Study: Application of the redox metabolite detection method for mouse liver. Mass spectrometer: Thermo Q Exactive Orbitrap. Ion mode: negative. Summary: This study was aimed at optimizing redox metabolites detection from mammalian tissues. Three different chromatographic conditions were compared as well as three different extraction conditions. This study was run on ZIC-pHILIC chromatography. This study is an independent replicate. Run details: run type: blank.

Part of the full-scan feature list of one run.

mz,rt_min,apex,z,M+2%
353.343,1.74,1.4e4,-,-
377.237,1.74,1.3e4,-,-
159.103,1.77,2.3e4,-,-
221.155,1.77,1.9e4,-,-
295.207,1.77,1.9e4,-,-
168.050,1.77,1.8e4,-,-
416.842,1.77,1.1e4,-,-
183.968,1.79,2.3e4,-,-
123.009,1.79,1.9e4,-,-
123.045,1.79,1.8e4,-,-
219.165,1.79,1.7e4,-,-
348.883,1.79,1.5e4,-,-
179.072,1.79,1.5e4,-,-
140.035,1.79,1.4e4,-,-
466.988,1.79,1.2e4,-,-
490.874,1.79,1.2e4,-,-
126.093,1.79,1.1e4,-,-
279.907,1.79,1.1e4,-,-
240.059,1.82,2.5e4,-,-
96.970,1.84,1.8e4,-,-
313.175,1.84,1.5e4,-,-
201.077,1.84,1.4e4,-,-
359.892,1.84,1.3e4,-,-
380.906,1.84,1.2e4,-,-
398.874,1.84,1.1e4,-,-
232.925,1.87,2.4e4,-,-
166.015,1.87,1.8e4,-,-
321.174,1.87,1.5e4,-,-
166.051,1.87,1.3e4,-,-
122.036,1.89,2.3e4,-,-
116.072,1.89,1.7e4,-,-
314.078,1.89,1.6e4,-,-
139.015,1.89,1.6e4,-,-
94.030,1.89,1.6e4,-,-
373.046,1.89,1.5e4,-,-
108.046,1.89,1.4e4,-,-
235.134,1.89,1.4e4,-,-
102.064,1.89,1.4e4,-,-
226.181,1.89,1.2e4,-,-
194.989,1.92,1.2e4,-,-
97.041,1.94,1.6e4,-,-
299.914,1.94,1.4e4,-,-
241.224,1.94,1.4e4,-,-
366.941,1.94,1.4e4,-,-
283.932,1.94,1.3e4,-,-
78.967,1.94,1.3e4,-,-
343.899,1.96,1.8e4,-,-
179.056,1.97,2.5e4,-,-
131.037,1.97,2.3e4,-,-
94.984,1.97,2.1e4,-,-
183.139,1.97,1.7e4,-,-
241.057,1.97,1.7e4,-,-
152.043,1.97,1.4e4,-,-
312.011,1.97,1.2e4,-,-
348.883,1.97,1.1e4,-,-
212.075,1.99,2.5e4,-,-
232.925,1.99,2.4e4,-,-
169.992,1.99,2.4e4,-,-
153.992,1.99,2.4e4,-,-
157.051,1.99,2.2e4,-,-
141.056,1.99,1.8e4,-,-
160.062,1.99,1.8e4,-,-
219.940,1.99,1.7e4,-,-
336.870,1.99,1.5e4,-,-
464.991,1.99,1.4e4,-,-
119.035,1.99,1.3e4,-,-
323.169,1.99,1.2e4,-,-
141.019,1.99,1.2e4,-,-
269.139,1.99,1.1e4,-,-
315.058,1.99,1.1e4,-,-
119.050,2.02,2.2e4,-,-
299.027,2.02,1.9e4,-,-
166.066,2.02,1.8e4,-,-
482.349,2.02,1.7e4,-,-
166.957,2.02,1.7e4,-,-
221.118,2.02,1.7e4,-,-
89.043,2.02,1.6e4,-,-
167.058,2.02,1.5e4,-,-
130.096,2.02,1.5e4,-,-
251.148,2.02,1.3e4,-,-
291.928,2.02,1.3e4,-,-
102.064,2.02,1.2e4,-,-
168.050,2.02,1.1e4,-,-
112.999,2.04,2.0e4,-,-
214.190,2.04,1.9e4,-,-
108.022,2.04,1.8e4,-,-
140.036,2.04,1.8e4,-,-
297.280,2.04,1.7e4,-,-
178.096,2.04,1.7e4,-,-
207.103,2.04,1.6e4,-,-
259.921,2.04,1.3e4,-,-
195.139,2.04,1.3e4,-,-
151.051,2.07,2.0e4,-,-
84.991,2.07,1.4e4,-,-
229.145,2.07,1.3e4,-,-
299.259,2.07,1.2e4,-,-
96.009,2.09,2.3e4,-,-
273.917,2.09,2.3e4,-,-
341.115,2.09,2.0e4,-,-
268.924,2.09,1.5e4,-,-
353.216,2.09,1.4e4,-,-
336.899,2.09,1.3e4,-,-
166.015,2.09,1.3e4,-,-
299.149,2.09,1.2e4,-,-
113.097,2.12,2.0e4,-,-
336.870,2.12,1.7e4,-,-
328.879,2.12,1.7e4,-,-
365.881,2.12,1.6e4,-,-
86.025,2.12,1.5e4,-,-
321.175,2.12,1.3e4,-,-
192.103,2.14,1.6e4,-,-
116.072,2.14,1.6e4,-,-
234.150,2.14,1.4e4,-,-
134.025,2.14,1.3e4,-,-
490.874,2.14,1.3e4,-,-
181.087,2.14,1.2e4,-,-
295.138,2.14,1.2e4,-,-
183.139,2.17,2.0e4,-,-
83.025,2.17,1.8e4,-,-
243.160,2.17,1.5e4,-,-
154.943,2.19,2.4e4,-,-
166.044,2.19,2.0e4,-,-
416.843,2.19,1.6e4,-,-
377.237,2.19,1.3e4,-,-
236.125,2.19,1.2e4,-,-
285.271,2.19,1.2e4,-,-
130.993,2.22,2.1e4,-,-
225.025,2.22,2.1e4,-,-
227.129,2.22,1.8e4,-,-
151.051,2.22,1.8e4,-,-
194.989,2.22,1.5e4,-,-
78.967,2.22,1.3e4,-,-
126.092,2.22,1.3e4,-,-
341.206,2.22,1.2e4,-,-
223.134,2.24,2.5e4,-,-
123.020,2.24,2.0e4,-,-
109.029,2.24,1.5e4,-,-
279.907,2.24,1.3e4,-,-
226.189,2.24,1.3e4,-,-
170.119,2.24,1.1e4,-,-
84.991,2.24,1.1e4,-,-
213.016,2.27,2.3e4,-,-
248.973,2.27,2.0e4,-,-
251.202,2.27,1.5e4,-,-
221.118,2.27,1.5e4,-,-
224.028,2.27,1.5e4,-,-
141.019,2.27,1.4e4,-,-
160.062,2.29,1.9e4,-,-
343.899,2.29,1.7e4,-,-
153.992,2.29,1.7e4,-,-
125.900,2.29,1.6e4,-,-
167.058,2.29,1.6e4,-,-
236.125,2.29,1.3e4,-,-
179.071,2.32,1.7e4,-,-
140.035,2.32,1.6e4,-,-
259.955,2.32,1.5e4,-,-
112.004,2.32,1.4e4,-,-
181.087,2.32,1.3e4,-,-
85.004,2.32,1.1e4,-,-
107.036,2.34,2.3e4,-,-
212.075,2.34,2.0e4,-,-
253.145,2.34,1.9e4,-,-
267.144,2.34,1.9e4,-,-
142.051,2.34,1.7e4,-,-
213.150,2.34,1.4e4,-,-
359.892,2.34,1.4e4,-,-
299.913,2.34,1.3e4,-,-
289.891,2.34,1.2e4,-,-
143.035,2.37,2.4e4,-,-
197.958,2.37,2.4e4,-,-
236.979,2.37,1.6e4,-,-
255.247,2.37,1.5e4,-,-
291.160,2.37,1.5e4,-,-
395.151,2.37,1.3e4,-,-
353.343,2.37,1.3e4,-,-
250.948,2.37,1.1e4,-,-
165.997,2.39,2.2e4,-,-
139.077,2.39,2.1e4,-,-
80.012,2.39,2.1e4,-,-
72.970,2.39,1.8e4,-,-
206.163,2.39,1.8e4,-,-
295.264,2.39,1.8e4,-,-
187.134,2.39,1.7e4,-,-
188.951,2.39,1.5e4,-,-
365.177,2.39,1.2e4,-,-
368.362,2.39,1.1e4,-,-
123.020,2.42,1.9e4,-,-
242.176,2.42,1.7e4,-,-
699.482,2.42,1.6e4,-,-
299.259,2.42,1.2e4,-,-
113.036,2.42,1.1e4,-,-
236.078,2.44,1.7e4,-,-
464.991,2.44,1.6e4,-,-
83.025,2.44,1.6e4,-,-
130.051,2.44,1.6e4,-,-
178.096,2.44,1.5e4,-,-
403.265,2.44,1.2e4,-,-
221.155,2.47,2.2e4,-,-
122.036,2.47,1.8e4,-,-
179.072,2.47,1.5e4,-,-
